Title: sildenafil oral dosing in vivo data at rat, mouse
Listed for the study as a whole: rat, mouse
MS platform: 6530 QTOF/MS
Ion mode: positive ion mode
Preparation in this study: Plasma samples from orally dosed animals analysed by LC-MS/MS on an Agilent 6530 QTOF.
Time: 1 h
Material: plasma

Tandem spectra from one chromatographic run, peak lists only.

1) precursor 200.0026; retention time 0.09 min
peak_mz	Rel. Int.
100.928	1000
102.028	618
114.984	586
115.052	926
119.083	589
119.111	370
123.020	250
130.953	337
146.905	319
183.069	289

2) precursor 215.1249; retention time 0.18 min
peak_mz	Rel. Int.
100.956	396
106.948	419
112.971	336
117.053	1000
119.084	460
126.960	581
133.927	351
135.922	574
140.907	367
153.039	345

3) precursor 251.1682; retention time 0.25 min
peak_mz	Rel. Int.
102.991	539
105.057	232
116.996	613
117.945	309
120.086	242
130.927	324
152.903	954
175.917	242
200.106	294
236.124	1000

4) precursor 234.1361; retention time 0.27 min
peak_mz	Rel. Int.
100.931	266
103.004	173
106.064	246
113.962	132
117.031	154
118.916	185
122.091	191
134.893	1000
145.092	138
172.109	145

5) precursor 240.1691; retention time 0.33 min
peak_mz	Rel. Int.
100.930	385
106.068	219
109.967	202
110.094	1000
112.961	203
114.989	228
116.993	423
120.955	203
140.056	198
140.892	268

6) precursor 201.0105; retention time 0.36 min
peak_mz	Rel. Int.
100.938	286
101.941	303
102.940	700
108.994	587
118.915	413
120.954	344
122.939	426
123.078	1000
142.894	675
143.894	661

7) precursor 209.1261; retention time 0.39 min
peak_mz	Rel. Int.
102.038	195
103.000	1000
105.031	417
107.972	235
108.084	286
114.950	204
122.065	204
128.057	256
133.010	209
134.889	170

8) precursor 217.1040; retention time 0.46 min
peak_mz	Rel. Int.
100.955	260
101.965	302
108.054	243
116.970	222
120.082	651
123.079	1000
123.110	314
142.958	254
159.097	271
160.094	231

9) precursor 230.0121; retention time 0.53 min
peak_mz	Rel. Int.
100.930	773
101.019	497
101.929	340
102.950	415
104.955	1000
109.061	719
112.907	406
131.064	447
131.928	584
134.892	763

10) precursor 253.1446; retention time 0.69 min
peak_mz	Rel. Int.
100.927	1000
105.072	632
107.084	477
108.077	352
116.999	903
117.065	379
120.951	386
121.064	398
169.892	327
180.866	387

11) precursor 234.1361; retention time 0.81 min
peak_mz	Rel. Int.
107.075	565
116.985	618
120.954	417
134.894	1000
147.076	438
148.916	329
152.902	417
158.099	663
159.100	510
177.061	332

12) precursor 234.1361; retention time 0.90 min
peak_mz	Rel. Int.
102.984	278
105.028	248
108.080	158
115.063	191
116.993	194
118.921	371
121.092	137
134.893	1000
135.062	133
148.908	337

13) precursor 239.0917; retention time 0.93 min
peak_mz	Rel. Int.
109.963	501
110.094	654
116.992	1000
122.080	489
130.031	661
132.089	472
150.119	596
155.116	783
166.064	854
193.044	506

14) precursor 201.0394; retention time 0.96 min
peak_mz	Rel. Int.
100.930	1000
100.964	277
107.086	393
112.957	274
113.961	208
134.094	394
142.048	442
145.046	344
145.074	220
157.068	293

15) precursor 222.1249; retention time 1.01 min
peak_mz	Rel. Int.
100.927	302
102.039	418
103.056	943
107.047	753
108.048	454
119.049	630
121.084	1000
146.093	548
151.048	308
162.123	461

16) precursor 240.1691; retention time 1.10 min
peak_mz	Rel. Int.
101.950	501
104.959	478
107.042	609
110.095	1000
114.982	893
116.991	816
117.999	456
126.123	708
151.062	414
165.083	417

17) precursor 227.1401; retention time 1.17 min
peak_mz	Rel. Int.
100.957	1000
105.070	344
107.087	505
109.065	542
111.067	355
118.924	257
121.090	330
145.058	598
151.106	278
154.064	277

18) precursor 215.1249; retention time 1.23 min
peak_mz	Rel. Int.
100.928	771
116.022	884
118.062	582
118.922	894
118.980	1000
122.966	912
140.912	723
140.950	732
144.070	637
161.029	732

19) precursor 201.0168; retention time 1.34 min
peak_mz	Rel. Int.
102.054	342
108.959	530
112.113	709
113.951	1000
117.037	420
118.919	343
132.084	628
135.049	521
152.866	875
152.902	334

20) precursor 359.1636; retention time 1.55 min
peak_mz	Rel. Int.
104.990	65
164.920	315
164.997	25
191.076	1000
191.157	64
191.198	45
191.244	28
192.078	103

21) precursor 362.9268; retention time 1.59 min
peak_mz	Rel. Int.
112.961	222
132.004	260
159.048	211
164.924	1000
166.922	213
169.978	174
177.059	261
186.913	292
191.074	760
219.078	175

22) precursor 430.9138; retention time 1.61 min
peak_mz	Rel. Int.
104.108	163
120.002	333
134.013	215
140.067	339
164.925	338
177.052	151
186.910	284
191.067	1000
191.143	138
200.040	176

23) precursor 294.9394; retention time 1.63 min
peak_mz	Rel. Int.
105.106	550
109.993	156
134.059	434
140.005	156
140.069	729
165.933	176
166.079	1000
180.099	562
187.088	166
283.176	166

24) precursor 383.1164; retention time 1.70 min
peak_mz	Rel. Int.
112.050	295
120.003	579
136.055	120
140.068	562
140.909	245
150.015	285
156.046	447
180.098	194
182.104	148
203.052	1000

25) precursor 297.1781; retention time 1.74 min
peak_mz	Rel. Int.
114.090	71
126.054	50
140.066	185
143.116	369
158.119	1000
159.994	24
166.075	31
166.102	28
180.099	512
180.185	26

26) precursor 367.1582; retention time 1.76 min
peak_mz	Rel. Int.
120.002	88
134.018	59
135.004	293
140.066	1000
143.116	120
164.918	91
170.063	78
191.039	356
191.082	221
194.020	95

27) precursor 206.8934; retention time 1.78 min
peak_mz	Rel. Int.
104.054	428
106.059	350
107.068	462
118.061	347
120.071	421
133.080	800
135.096	800
136.093	393
152.081	331
161.101	1000

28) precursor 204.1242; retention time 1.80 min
peak_mz	Rel. Int.
103.044	306
104.049	341
105.059	305
107.072	349
129.083	504
144.101	937
145.100	822
149.061	328
160.095	330
161.107	1000

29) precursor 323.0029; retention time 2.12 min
peak_mz	Rel. Int.
103.009	1000
105.008	845
118.079	388
123.028	402
142.943	453
144.071	460
161.001	625
164.921	818
196.905	416
248.975	490

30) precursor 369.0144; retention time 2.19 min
peak_mz	Rel. Int.
103.051	159
112.048	131
129.050	120
134.027	126
144.078	250
147.859	133
159.995	153
164.923	1000
166.919	321
239.873	177
